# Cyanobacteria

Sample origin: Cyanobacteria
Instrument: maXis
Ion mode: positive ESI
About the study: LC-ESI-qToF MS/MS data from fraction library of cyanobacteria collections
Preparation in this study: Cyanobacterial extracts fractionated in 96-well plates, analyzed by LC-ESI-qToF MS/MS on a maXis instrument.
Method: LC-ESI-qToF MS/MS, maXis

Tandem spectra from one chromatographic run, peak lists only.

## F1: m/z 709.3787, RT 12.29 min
strong (>30%): 495.2651 496.2696 551.3261 552.3312 663.4534 664.4562
medium (5-30%): 158.9646 226.9511 345.1614 430.9034 439.2025 439.2986 440.1991 472.9030 497.2676 553.3350 554.3581 607.3868 609.3859 663.5490 665.4543 693.3542 705.4227 706.4343 706.4902 706.7099 709.3770
weak (<5%): 507.1748

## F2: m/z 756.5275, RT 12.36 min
strong (>30%): 711.3787 712.3825 713.3836 756.5309
medium (5-30%): 362.9244 420.8864 430.9118 685.4344 686.4410 696.5191 710.3809 714.3884 753.4162 754.4135
weak (<5%): 124.1437 189.0150 200.9446 226.9579 353.0914 371.1519 467.2600 507.8847 601.2338 624.8453 687.4413 692.8385 752.4184 753.5576

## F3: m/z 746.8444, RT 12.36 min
strong (>30%): 709.3804
medium (5-30%): 710.3839 711.3779 746.8496
weak (<5%): 693.3503 694.3414

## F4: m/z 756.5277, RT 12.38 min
strong (>30%): 711.3813 712.3829 713.3876 756.5341
medium (5-30%): 158.9644 226.9528 362.9269 430.9189 618.8828 685.4346 686.4408 696.3569 710.3787 714.4041 752.4070 753.4107
weak (<5%): 200.9532 221.0918 243.1746 352.8929 359.0279 380.9026 555.0071 565.8319 607.4075 679.2282 743.8124 754.5746

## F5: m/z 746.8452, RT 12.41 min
strong (>30%): 709.3790 710.3808
medium (5-30%): 693.3417 711.3795 746.8450
weak (<5%): 158.9638 200.9527 226.9519 415.7496 608.8855 694.3424 695.3614 710.4997 744.8265

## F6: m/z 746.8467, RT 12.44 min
strong (>30%): 709.3776 710.3802
medium (5-30%): 226.9498 693.3473 711.3812 746.8428
weak (<5%): 158.9626 205.0404 208.9826 242.9191 243.1766 251.0810 343.1331 472.9039 496.5653 515.8737 538.5662 551.4476 556.8624 577.4517 583.8672 632.4111 655.3145 669.5466 694.3433 710.4828 710.9515 744.8223

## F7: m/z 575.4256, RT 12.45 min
strong (>30%): 575.4286
medium (5-30%): 371.1620 372.1595 439.1486 463.2969 573.4042 573.5799
weak (<5%): 226.9484 235.1303 279.1188 282.3093 284.2996 298.2176 302.9784 351.1713 407.1886 440.1655 440.9674 464.3010 507.1387 508.1527 540.8506 540.9988 542.3279 566.8847 572.3952 572.5745 573.8437

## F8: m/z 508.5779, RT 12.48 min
strong (>30%): 508.5798
medium (5-30%): 104.9978 158.9640 226.9467 230.9239 238.2534 242.2784 243.9414 256.2709 258.2807 272.9045 303.1870 321.1824 346.8080 369.8879 371.1638 373.1570 374.3828 430.9144 439.1483 441.2986 467.5095 471.1780 506.5179 506.5648
weak (<5%): 228.1143 257.3062 426.7978

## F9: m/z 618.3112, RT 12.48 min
strong (>30%): 315.0573 317.0547 333.0656 335.0659 521.2225 577.2863 579.2870
medium (5-30%): 146.1185 191.1466 226.9514 271.2831 283.0694 287.1010 297.1265 301.0268 316.0620 318.0945 334.0711 345.0575 356.0789 522.2296 523.2241 524.2266 562.2457 578.2888 580.2839 586.3627 615.5768

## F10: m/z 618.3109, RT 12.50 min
strong (>30%): 315.0581 317.0566 333.0685 521.2262 523.2261 577.2882 578.2906 579.2885
medium (5-30%): 191.1438 219.0930 226.9516 237.1114 299.0251 316.0605 334.0712 335.0671 343.0597 362.9333 430.9147 522.2297 524.2256 562.2523 564.2502 580.2885 618.3024
weak (<5%): 336.0701 616.3507 616.6008

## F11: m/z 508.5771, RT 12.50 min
strong (>30%): 508.5803
medium (5-30%): 158.9641 218.9225 226.9589 228.0964 238.2474 255.2995 256.2637 256.3019 270.0164 284.2895 301.2154 312.9344 346.7823 354.9036 362.9445 370.9144 371.1588 372.1676 373.1712 375.0378 439.1568 453.8052 484.8340 492.5406 505.5386 506.5213 506.5598
